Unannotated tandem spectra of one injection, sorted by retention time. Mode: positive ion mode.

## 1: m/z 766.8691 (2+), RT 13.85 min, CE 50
m/z (Th), Intensity
228.401, 1.00
228.450, 0.67
228.341, 0.24
165.331, 0.23
186.123, 0.20
1339.834, 0.19
187.345, 0.18
354.473, 0.18
207.055, 0.17
170.428, 0.16

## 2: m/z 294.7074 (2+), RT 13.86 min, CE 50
m/z (Th), Intensity
72.081, 1.00
84.081, 0.88
129.102, 0.71
86.096, 0.62
228.417, 0.51
185.165, 0.10
147.113, 0.08
275.211, 0.08
230.150, 0.07
130.086, 0.07
70.065, 0.06
94.067, 0.06
147.411, 0.06
508.299, 0.06

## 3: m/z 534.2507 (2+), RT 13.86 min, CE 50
m/z (Th), Intensity
228.424, 1.00
228.394, 0.14
853.221, 0.09
383.213, 0.09
767.261, 0.09
286.140, 0.09
655.585, 0.08
207.905, 0.08

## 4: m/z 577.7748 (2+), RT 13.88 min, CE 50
m/z (Th), Intensity
228.424, 1.00
143.081, 0.37
129.102, 0.30
242.114, 0.26
994.271, 0.22
171.077, 0.21
388.221, 0.20
470.391, 0.19
249.946, 0.19
368.158, 0.19
163.510, 0.17

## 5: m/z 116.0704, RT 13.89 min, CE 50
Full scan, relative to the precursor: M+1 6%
m/z (Th), Intensity
70.065, 1.00
116.070, 0.21

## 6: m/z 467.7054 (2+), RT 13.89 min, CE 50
m/z (Th), Intensity
228.408, 1.00
124.039, 0.71
730.348, 0.35
228.439, 0.20
113.071, 0.11
633.658, 0.10
812.643, 0.09
531.214, 0.09
188.038, 0.09
182.129, 0.08
188.598, 0.08
105.111, 0.08
731.351, 0.08
110.050, 0.07

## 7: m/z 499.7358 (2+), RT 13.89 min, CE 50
m/z (Th), Intensity
228.408, 1.00
228.439, 0.46
473.245, 0.39
189.575, 0.37
340.207, 0.31
226.122, 0.30
225.696, 0.28
127.086, 0.28
123.705, 0.27
156.636, 0.27
129.158, 0.26
299.971, 0.25
155.376, 0.24
113.001, 0.24

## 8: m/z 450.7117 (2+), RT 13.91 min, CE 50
m/z (Th), Intensity
228.422, 1.00
228.374, 0.35
175.203, 0.21
881.961, 0.21
550.002, 0.20

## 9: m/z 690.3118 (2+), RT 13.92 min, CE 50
m/z (Th), Intensity
228.417, 1.00
187.108, 0.53
454.233, 0.30
798.333, 0.21
628.268, 0.20
357.176, 0.19
756.331, 0.18
155.081, 0.15
143.083, 0.14
895.390, 0.13
171.076, 0.12
926.387, 0.11
1065.453, 0.09
244.128, 0.07

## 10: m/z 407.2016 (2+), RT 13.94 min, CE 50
m/z (Th), Intensity
228.407, 1.00
86.060, 0.30
152.360, 0.18
95.820, 0.17
227.162, 0.16
399.647, 0.15
235.370, 0.15
199.514, 0.15
252.492, 0.15
190.894, 0.14

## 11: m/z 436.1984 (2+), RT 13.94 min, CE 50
m/z (Th), Intensity
228.401, 1.00
228.433, 0.92
187.107, 0.14
685.287, 0.14
326.278, 0.10
393.868, 0.10

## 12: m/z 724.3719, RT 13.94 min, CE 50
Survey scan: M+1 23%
m/z (Th), Intensity
724.376, 1.00
112.087, 0.28
707.351, 0.27
511.257, 0.24
169.108, 0.22
197.104, 0.20
244.130, 0.19

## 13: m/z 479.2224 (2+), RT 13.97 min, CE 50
m/z (Th), Intensity
228.411, 1.00
228.466, 0.31
155.896, 0.25
508.742, 0.25
593.046, 0.25
798.898, 0.22
252.718, 0.21
220.069, 0.20
175.592, 0.20

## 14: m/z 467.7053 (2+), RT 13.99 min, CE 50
m/z (Th), Intensity
228.425, 1.00
124.040, 0.29
228.394, 0.28
730.328, 0.16
152.741, 0.13

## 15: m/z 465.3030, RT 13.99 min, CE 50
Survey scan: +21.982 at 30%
m/z (Th), Intensity
70.065, 1.00
86.060, 0.71
67.068, 0.48
84.081, 0.45
439.262, 0.45
84.054, 0.43
329.359, 0.43
113.926, 0.43
398.797, 0.42
71.885, 0.41
188.834, 0.40
354.975, 0.39

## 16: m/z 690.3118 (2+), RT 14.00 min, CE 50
m/z (Th), Intensity
187.108, 1.00
454.229, 0.59
171.077, 0.55
143.082, 0.48
798.324, 0.39
228.406, 0.34
926.397, 0.33
228.433, 0.33
357.177, 0.26
895.376, 0.23
1065.463, 0.21
169.110, 0.21
728.334, 0.20
863.164, 0.18

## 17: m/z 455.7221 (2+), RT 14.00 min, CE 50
m/z (Th), Intensity
228.405, 1.00
228.436, 0.37
590.591, 0.25
95.097, 0.23
307.448, 0.21
116.341, 0.19
148.843, 0.18

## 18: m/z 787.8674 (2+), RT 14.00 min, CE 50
m/z (Th), Intensity
228.417, 1.00
787.878, 0.09
611.966, 0.06
674.832, 0.05
311.371, 0.05
694.779, 0.05
569.634, 0.04
687.104, 0.04
522.278, 0.04
164.320, 0.04

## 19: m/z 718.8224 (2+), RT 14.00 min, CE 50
m/z (Th), Intensity
228.410, 1.00
940.951, 0.48
392.960, 0.44
228.435, 0.44

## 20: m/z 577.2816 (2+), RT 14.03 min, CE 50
m/z (Th), Intensity
228.405, 1.00
262.139, 0.78
129.102, 0.77
377.168, 0.74
147.113, 0.68
130.086, 0.61
173.129, 0.57
228.438, 0.39
245.113, 0.20
577.275, 0.19
244.129, 0.17
204.016, 0.15
230.764, 0.14
359.156, 0.14

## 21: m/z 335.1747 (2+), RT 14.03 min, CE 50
m/z (Th), Intensity
228.431, 1.00
228.398, 0.65
86.060, 0.36
181.097, 0.21
84.044, 0.20
115.087, 0.18
187.019, 0.14
189.086, 0.14
138.429, 0.13
106.032, 0.12
106.109, 0.12
73.141, 0.12

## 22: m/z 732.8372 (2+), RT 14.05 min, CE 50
m/z (Th), Intensity
228.433, 1.00
228.400, 0.88
1086.520, 0.40
1081.680, 0.34
1110.569, 0.32
341.766, 0.28
180.188, 0.27

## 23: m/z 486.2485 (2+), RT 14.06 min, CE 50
m/z (Th), Intensity
228.408, 1.00
129.102, 0.34
145.061, 0.30
728.395, 0.23
150.235, 0.21
133.106, 0.20
102.378, 0.19
128.814, 0.19

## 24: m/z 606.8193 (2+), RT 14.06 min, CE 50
m/z (Th), Intensity
228.402, 1.00
228.434, 0.62
797.425, 0.58
171.077, 0.45
388.222, 0.37
344.610, 0.30
712.342, 0.27
645.170, 0.27
309.288, 0.27
271.904, 0.27
218.191, 0.26
825.422, 0.26
244.899, 0.25
150.133, 0.25

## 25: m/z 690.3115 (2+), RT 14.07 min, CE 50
m/z (Th), Intensity
187.107, 1.00
454.228, 0.76
143.081, 0.44
228.413, 0.44
357.175, 0.41
798.341, 0.34
448.202, 0.30
600.282, 0.29
171.077, 0.29
926.408, 0.29
637.938, 0.23
618.423, 0.23
518.575, 0.23
155.081, 0.23

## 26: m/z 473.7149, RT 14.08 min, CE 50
m/z (Th), Intensity
228.423, 1.00
70.065, 0.60
84.081, 0.13
191.361, 0.11
85.401, 0.10
278.800, 0.10
50.878, 0.09
117.794, 0.09
152.461, 0.08
203.752, 0.08
246.604, 0.08

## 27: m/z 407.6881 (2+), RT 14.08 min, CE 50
m/z (Th), Intensity
228.425, 1.00
228.378, 0.35
189.125, 0.26
244.306, 0.23
110.213, 0.23
228.447, 0.20

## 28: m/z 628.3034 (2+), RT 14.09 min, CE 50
m/z (Th), Intensity
228.418, 1.00
628.303, 0.60
169.108, 0.16
228.444, 0.12
295.270, 0.09
297.221, 0.09
143.080, 0.09
244.192, 0.08

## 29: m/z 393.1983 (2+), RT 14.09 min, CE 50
m/z (Th), Intensity
84.081, 1.00
228.406, 0.87
86.060, 0.58
130.087, 0.40
129.102, 0.33
228.438, 0.31
568.246, 0.28
195.076, 0.26
611.293, 0.25
153.066, 0.22
147.113, 0.21
136.749, 0.16
540.254, 0.16
353.162, 0.13

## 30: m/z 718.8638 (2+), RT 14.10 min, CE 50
m/z (Th), Intensity
718.869, 1.00
228.424, 0.65
171.077, 0.26
187.108, 0.15
463.945, 0.13
683.346, 0.12
813.230, 0.11
328.061, 0.11
244.128, 0.11
691.532, 0.10
958.023, 0.10
234.393, 0.09

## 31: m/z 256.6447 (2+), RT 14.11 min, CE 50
m/z (Th), Intensity
98.096, 1.00
84.081, 0.89
110.071, 0.45
98.060, 0.41
223.143, 0.28
228.418, 0.28
70.065, 0.27
139.086, 0.25
129.102, 0.15
126.055, 0.12
86.097, 0.08
240.170, 0.07
112.076, 0.07
83.061, 0.06

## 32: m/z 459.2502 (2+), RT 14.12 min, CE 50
m/z (Th), Intensity
228.418, 1.00
129.102, 0.60
856.473, 0.11
580.948, 0.10
488.460, 0.10

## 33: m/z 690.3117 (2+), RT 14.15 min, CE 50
m/z (Th), Intensity
228.404, 1.00
228.437, 0.54
143.082, 0.17
785.007, 0.16
244.133, 0.15

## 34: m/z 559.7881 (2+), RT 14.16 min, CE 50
m/z (Th), Intensity
228.410, 1.00
559.789, 0.13
120.081, 0.10
501.855, 0.07
644.899, 0.07
129.103, 0.06
161.849, 0.06
317.330, 0.06
201.286, 0.06
213.309, 0.06
569.915, 0.06
570.060, 0.06
151.431, 0.06
525.725, 0.06

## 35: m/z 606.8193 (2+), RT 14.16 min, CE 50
m/z (Th), Intensity
228.408, 1.00
143.081, 0.24
171.077, 0.23
228.439, 0.21
797.430, 0.19
129.102, 0.13
606.819, 0.12
325.336, 0.09
147.113, 0.09
388.219, 0.09
1156.103, 0.09
264.145, 0.09
231.334, 0.08

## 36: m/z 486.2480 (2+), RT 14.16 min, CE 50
m/z (Th), Intensity
228.424, 1.00
129.102, 0.25
145.061, 0.16
719.817, 0.13
173.057, 0.12
121.268, 0.12
331.208, 0.12
203.412, 0.11

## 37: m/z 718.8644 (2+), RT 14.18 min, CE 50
m/z (Th), Intensity
718.866, 1.00
187.108, 0.30
228.418, 0.25
171.076, 0.22
625.298, 0.20
683.344, 0.13
1063.527, 0.12
357.175, 0.12
1035.548, 0.11
244.127, 0.09
873.035, 0.08
625.804, 0.08
683.852, 0.08
1249.598, 0.08

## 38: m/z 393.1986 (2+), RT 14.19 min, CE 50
m/z (Th), Intensity
228.417, 1.00
84.081, 0.40
86.060, 0.23
611.285, 0.11
450.315, 0.10
399.234, 0.09
163.208, 0.09
132.818, 0.08

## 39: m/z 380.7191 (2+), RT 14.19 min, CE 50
m/z (Th), Intensity
228.417, 1.00
84.081, 0.55
129.102, 0.10
566.073, 0.09
95.485, 0.08
165.617, 0.08

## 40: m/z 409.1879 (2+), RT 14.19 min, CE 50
m/z (Th), Intensity
228.404, 1.00
228.436, 0.55
86.060, 0.36
147.380, 0.17
129.102, 0.16
208.481, 0.16
625.055, 0.16
201.830, 0.15
668.774, 0.15
337.631, 0.15
94.810, 0.15
333.992, 0.14
247.472, 0.14
176.107, 0.13

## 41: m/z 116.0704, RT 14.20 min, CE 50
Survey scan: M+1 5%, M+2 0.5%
m/z (Th), Intensity
70.065, 1.00
116.070, 0.22

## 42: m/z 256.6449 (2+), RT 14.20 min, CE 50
m/z (Th), Intensity
84.081, 1.00
110.071, 0.98
98.096, 0.61
98.060, 0.31
228.417, 0.22
70.065, 0.17
178.133, 0.16
129.102, 0.14
112.076, 0.13
211.144, 0.12
86.096, 0.12
130.086, 0.10
83.060, 0.10
139.087, 0.09

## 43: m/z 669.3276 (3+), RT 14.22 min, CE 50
m/z (Th), Intensity
228.417, 1.00
647.996, 0.82
647.663, 0.56
648.323, 0.34
187.108, 0.23
1392.651, 0.17
1797.963, 0.17
1943.325, 0.16
902.449, 0.16
563.294, 0.15
209.566, 0.14
415.262, 0.14

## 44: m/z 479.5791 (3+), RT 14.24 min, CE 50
m/z (Th), Intensity
228.406, 1.00
228.438, 0.38
187.108, 0.33
228.455, 0.29
517.377, 0.23
513.219, 0.23
228.560, 0.22

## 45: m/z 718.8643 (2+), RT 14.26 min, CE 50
m/z (Th), Intensity
718.864, 1.00
228.417, 0.45
187.108, 0.20
171.076, 0.15
625.302, 0.14
683.347, 0.11
1063.514, 0.10
357.177, 0.09
1249.594, 0.08
1035.515, 0.07
625.797, 0.06
484.256, 0.06
300.119, 0.04
645.708, 0.04

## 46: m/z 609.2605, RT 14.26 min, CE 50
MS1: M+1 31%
m/z (Th), Intensity
84.081, 1.00
70.065, 0.45
217.119, 0.27
329.016, 0.21

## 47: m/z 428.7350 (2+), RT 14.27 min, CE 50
m/z (Th), Intensity
129.102, 1.00
228.428, 0.60
446.236, 0.56
631.357, 0.48
228.445, 0.47
228.376, 0.37
101.071, 0.34
331.210, 0.32
175.119, 0.30
333.538, 0.27
130.842, 0.25
171.941, 0.23

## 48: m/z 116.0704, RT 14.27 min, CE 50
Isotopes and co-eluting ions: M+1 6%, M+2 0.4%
m/z (Th), Intensity
70.065, 1.00
116.070, 0.21

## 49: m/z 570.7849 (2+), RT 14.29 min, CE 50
m/z (Th), Intensity
129.102, 1.00
228.431, 0.58
228.399, 0.40
127.086, 0.27
769.386, 0.24
165.825, 0.15
526.303, 0.14
454.256, 0.14
788.747, 0.13
318.983, 0.13

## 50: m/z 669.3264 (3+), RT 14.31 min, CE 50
m/z (Th), Intensity
647.994, 1.00
228.423, 0.82
647.660, 0.73
648.334, 0.34
187.108, 0.33
669.334, 0.23
601.980, 0.22
171.076, 0.21
869.924, 0.18
869.421, 0.17
560.563, 0.13
195.076, 0.12
155.081, 0.12
852.924, 0.12

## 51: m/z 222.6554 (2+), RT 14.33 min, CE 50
m/z (Th), Intensity
228.417, 1.00
70.065, 0.69
60.056, 0.20
86.096, 0.12
175.118, 0.10
65.858, 0.08
82.065, 0.08
219.834, 0.07
124.324, 0.07
56.073, 0.07
68.217, 0.06
124.911, 0.06
300.873, 0.06
225.298, 0.06

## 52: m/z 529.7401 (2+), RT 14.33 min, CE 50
m/z (Th), Intensity
228.429, 1.00
228.399, 0.36
129.102, 0.23
127.087, 0.19
452.476, 0.18
586.343, 0.16
133.602, 0.15
340.329, 0.15
257.559, 0.14
114.096, 0.14

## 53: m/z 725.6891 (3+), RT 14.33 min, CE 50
m/z (Th), Intensity
228.417, 1.00
171.076, 0.10
865.439, 0.10
865.945, 0.07
866.440, 0.06
1227.765, 0.05
787.360, 0.05
601.100, 0.05
535.942, 0.05
230.367, 0.05

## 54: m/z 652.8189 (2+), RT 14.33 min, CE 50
m/z (Th), Intensity
228.418, 1.00
652.822, 0.38
143.081, 0.21
171.076, 0.19
228.355, 0.17
588.798, 0.17
228.258, 0.17
228.308, 0.16
228.464, 0.16
468.065, 0.15
343.176, 0.15
572.169, 0.15
631.604, 0.15
201.104, 0.13

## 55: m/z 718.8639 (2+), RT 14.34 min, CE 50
m/z (Th), Intensity
718.865, 1.00
228.417, 0.55
187.108, 0.26
171.076, 0.22
357.179, 0.21
625.302, 0.14
1063.513, 0.13
625.804, 0.11
1249.601, 0.10
992.516, 0.09
683.853, 0.09
277.854, 0.08
471.723, 0.08
1099.903, 0.08

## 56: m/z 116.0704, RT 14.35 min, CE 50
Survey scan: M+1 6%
m/z (Th), Intensity
70.065, 1.00
116.070, 0.21

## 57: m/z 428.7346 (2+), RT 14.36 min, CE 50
m/z (Th), Intensity
228.417, 1.00
129.102, 0.49
271.854, 0.47
276.561, 0.45
106.883, 0.43
348.606, 0.43
215.411, 0.42
524.700, 0.42
120.296, 0.42
146.517, 0.42
392.522, 0.41
232.381, 0.39

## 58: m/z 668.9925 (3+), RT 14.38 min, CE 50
m/z (Th), Intensity
228.417, 1.00
647.659, 0.48
647.995, 0.36
187.109, 0.10
623.982, 0.10
648.326, 0.10
869.423, 0.09
668.991, 0.09
171.077, 0.07
1333.581, 0.07
228.391, 0.07
1897.969, 0.07
268.767, 0.07
1644.922, 0.06

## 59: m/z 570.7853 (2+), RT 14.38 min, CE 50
m/z (Th), Intensity
129.102, 1.00
228.416, 0.32
127.087, 0.24
769.386, 0.24
130.086, 0.23
173.056, 0.23
597.344, 0.17
145.061, 0.17
123.671, 0.17
147.112, 0.15
300.215, 0.14
152.490, 0.14
189.999, 0.13
287.837, 0.12

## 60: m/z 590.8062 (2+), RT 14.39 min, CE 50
m/z (Th), Intensity
228.404, 1.00
228.436, 0.57
244.166, 0.15
852.427, 0.12
712.337, 0.10
127.087, 0.09
301.187, 0.09
171.077, 0.09
590.805, 0.08
476.854, 0.08
186.485, 0.08
757.909, 0.08
147.112, 0.07

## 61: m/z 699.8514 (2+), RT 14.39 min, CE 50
m/z (Th), Intensity
228.409, 1.00
388.220, 0.45
983.492, 0.45
171.076, 0.42
228.440, 0.30
147.113, 0.20
242.113, 0.18
898.396, 0.17
186.963, 0.17
380.245, 0.16
479.138, 0.16

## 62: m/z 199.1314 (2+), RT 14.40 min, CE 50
m/z (Th), Intensity
84.081, 1.00
110.071, 0.48
156.077, 0.46
116.034, 0.32
70.029, 0.24
84.044, 0.16
86.096, 0.09
56.049, 0.07

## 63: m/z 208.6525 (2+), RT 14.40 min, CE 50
m/z (Th), Intensity
70.065, 1.00
84.081, 0.91
86.096, 0.22
228.426, 0.16
157.108, 0.13
112.087, 0.12
84.044, 0.10
130.087, 0.10
181.098, 0.09
129.102, 0.08
69.070, 0.07
242.198, 0.07
115.087, 0.06
96.261, 0.06

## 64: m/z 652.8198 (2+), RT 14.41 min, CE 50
m/z (Th), Intensity
228.424, 1.00
652.822, 0.61
169.110, 0.19
962.461, 0.19
147.076, 0.19
152.081, 0.16
141.066, 0.15
588.791, 0.14
519.281, 0.14
758.390, 0.12
173.234, 0.12
137.131, 0.12
644.309, 0.11
253.211, 0.11

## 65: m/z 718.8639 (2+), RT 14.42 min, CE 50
m/z (Th), Intensity
718.865, 1.00
228.432, 0.59
228.400, 0.52
1083.810, 0.15
644.236, 0.13
244.852, 0.13

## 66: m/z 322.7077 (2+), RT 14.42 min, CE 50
m/z (Th), Intensity
84.081, 1.00
86.096, 0.23
72.081, 0.12
70.065, 0.11
129.103, 0.11
175.119, 0.11
228.431, 0.09
516.313, 0.08
228.384, 0.07
228.396, 0.07
307.498, 0.05
158.092, 0.04

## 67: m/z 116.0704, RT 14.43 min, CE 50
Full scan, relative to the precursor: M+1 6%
m/z (Th), Intensity
70.065, 1.00
116.070, 0.22

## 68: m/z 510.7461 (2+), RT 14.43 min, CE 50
m/z (Th), Intensity
228.424, 1.00
120.081, 0.13
970.079, 0.12
645.788, 0.12
141.066, 0.11
510.748, 0.10
301.607, 0.09
125.750, 0.09
271.982, 0.08

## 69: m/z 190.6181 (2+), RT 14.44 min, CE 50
m/z (Th), Intensity
84.081, 1.00
110.071, 0.52
156.077, 0.42
56.049, 0.09
85.084, 0.08
86.097, 0.07
228.417, 0.06
157.079, 0.05
111.075, 0.04

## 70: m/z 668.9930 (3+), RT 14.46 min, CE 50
m/z (Th), Intensity
228.417, 1.00
647.990, 0.62
647.663, 0.51
187.108, 0.23
648.328, 0.21
171.077, 0.21
602.310, 0.14
648.676, 0.13
770.390, 0.12
152.082, 0.11
237.134, 0.10
411.047, 0.10
174.049, 0.09
167.593, 0.09

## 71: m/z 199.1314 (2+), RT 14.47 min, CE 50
m/z (Th), Intensity
84.081, 1.00
110.071, 0.50
156.077, 0.42
116.034, 0.10
86.096, 0.10
70.029, 0.07
56.049, 0.06
67.054, 0.04
95.060, 0.04

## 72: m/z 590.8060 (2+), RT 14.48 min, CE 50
m/z (Th), Intensity
228.412, 1.00
590.807, 0.21
852.432, 0.10
712.330, 0.10
129.103, 0.09
937.448, 0.09
147.113, 0.08
244.166, 0.07
880.414, 0.06
171.077, 0.06
301.187, 0.05
768.690, 0.05
447.257, 0.05

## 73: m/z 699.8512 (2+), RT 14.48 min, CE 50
m/z (Th), Intensity
228.406, 1.00
228.438, 0.43
388.219, 0.34
171.076, 0.34
983.481, 0.34
147.113, 0.20
198.441, 0.16
168.104, 0.16
370.736, 0.15

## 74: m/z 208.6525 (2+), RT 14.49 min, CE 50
m/z (Th), Intensity
70.065, 1.00
84.081, 0.90
112.087, 0.19
86.096, 0.18
130.086, 0.12
60.056, 0.12
157.108, 0.12
228.405, 0.11
242.197, 0.09
69.070, 0.08
129.102, 0.08
183.149, 0.08
85.065, 0.07
225.171, 0.06

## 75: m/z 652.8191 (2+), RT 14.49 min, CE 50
m/z (Th), Intensity
228.430, 1.00
228.398, 0.46
652.819, 0.21
143.082, 0.13
621.852, 0.12
1217.259, 0.12

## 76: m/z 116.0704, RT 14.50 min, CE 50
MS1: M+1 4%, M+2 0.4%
m/z (Th), Intensity
70.065, 1.00
116.070, 0.22

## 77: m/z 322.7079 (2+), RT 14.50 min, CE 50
m/z (Th), Intensity
84.081, 1.00
228.410, 0.20
86.096, 0.19
72.081, 0.13
175.119, 0.11
70.065, 0.10
516.314, 0.09
129.102, 0.08
228.440, 0.07
387.271, 0.06
271.176, 0.05
85.065, 0.05
116.071, 0.05
102.055, 0.05

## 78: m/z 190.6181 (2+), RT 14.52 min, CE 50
m/z (Th), Intensity
84.081, 1.00
110.071, 0.47
156.077, 0.37
86.096, 0.07
56.049, 0.06

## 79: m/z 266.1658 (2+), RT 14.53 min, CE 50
m/z (Th), Intensity
84.081, 1.00
70.065, 0.61
228.417, 0.47
110.071, 0.38
129.102, 0.22
86.096, 0.18
112.087, 0.15
157.109, 0.12
60.056, 0.10
120.080, 0.08
183.150, 0.08
116.349, 0.08
175.119, 0.07
249.135, 0.07

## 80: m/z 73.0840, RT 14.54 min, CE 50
m/z (Th), Intensity
73.084, 1.00
56.058, 0.06

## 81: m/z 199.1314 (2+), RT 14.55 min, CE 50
m/z (Th), Intensity
84.081, 1.00
110.071, 0.58
156.077, 0.40
86.096, 0.12
56.049, 0.07
70.029, 0.05
116.034, 0.05
67.054, 0.04

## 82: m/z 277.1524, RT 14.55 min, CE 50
m/z (Th), Intensity
84.081, 1.00
85.084, 0.69

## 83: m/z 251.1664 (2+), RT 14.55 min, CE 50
m/z (Th), Intensity
110.071, 1.00
70.065, 0.85
86.096, 0.37
60.056, 0.21
228.407, 0.20
178.134, 0.19
166.061, 0.13
82.053, 0.11
223.155, 0.09
116.071, 0.08
228.438, 0.07
112.087, 0.07
175.119, 0.05
83.060, 0.05

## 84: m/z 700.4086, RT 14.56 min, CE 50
m/z (Th), Intensity
304.162, 1.00
84.081, 0.61
86.060, 0.37
147.159, 0.36
112.087, 0.35
106.084, 0.31

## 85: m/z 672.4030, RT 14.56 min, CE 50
m/z (Th), Intensity
228.409, 1.00
228.440, 0.23
111.746, 0.08
178.597, 0.07
144.607, 0.07
128.227, 0.07
75.146, 0.07

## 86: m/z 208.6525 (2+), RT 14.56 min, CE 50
m/z (Th), Intensity
84.081, 1.00
70.065, 0.97
86.096, 0.19
112.087, 0.18
129.102, 0.14
157.109, 0.13
130.086, 0.13
242.198, 0.13
60.056, 0.12
85.065, 0.09
183.149, 0.08
69.070, 0.07
225.171, 0.07
67.054, 0.07

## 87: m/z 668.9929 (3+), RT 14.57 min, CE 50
m/z (Th), Intensity
228.417, 1.00
647.672, 0.20
647.999, 0.17
187.108, 0.13
1290.831, 0.12
1724.177, 0.12

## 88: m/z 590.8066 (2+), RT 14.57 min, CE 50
m/z (Th), Intensity
228.430, 1.00
228.398, 0.43
590.806, 0.16
852.433, 0.13
937.442, 0.12
1101.834, 0.11
834.430, 0.10
193.626, 0.09

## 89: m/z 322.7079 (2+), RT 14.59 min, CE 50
m/z (Th), Intensity
84.081, 1.00
228.418, 0.62
70.065, 0.20
86.097, 0.18
129.102, 0.14
129.296, 0.12
72.081, 0.11
83.975, 0.11
593.466, 0.10
142.908, 0.09
73.659, 0.09
170.001, 0.09

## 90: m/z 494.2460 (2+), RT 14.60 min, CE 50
m/z (Th), Intensity
228.403, 1.00
228.435, 0.59
173.056, 0.38
129.103, 0.36
324.274, 0.27
110.071, 0.25
470.987, 0.22
402.742, 0.21
170.952, 0.20
178.187, 0.20

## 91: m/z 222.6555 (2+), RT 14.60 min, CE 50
m/z (Th), Intensity
70.065, 1.00
60.055, 0.32
228.416, 0.20
175.119, 0.17
86.097, 0.13
112.087, 0.08
163.315, 0.06
71.049, 0.05
288.205, 0.05
54.081, 0.05
116.070, 0.05
86.779, 0.05
58.412, 0.05
128.675, 0.05

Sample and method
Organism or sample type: Escherichia coli
MS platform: Thermo Orbitrap Exploris 240
Sample: time: 4 h; dose: 4x MIC; material: culture supernatant; strain: clinical isolate
Study: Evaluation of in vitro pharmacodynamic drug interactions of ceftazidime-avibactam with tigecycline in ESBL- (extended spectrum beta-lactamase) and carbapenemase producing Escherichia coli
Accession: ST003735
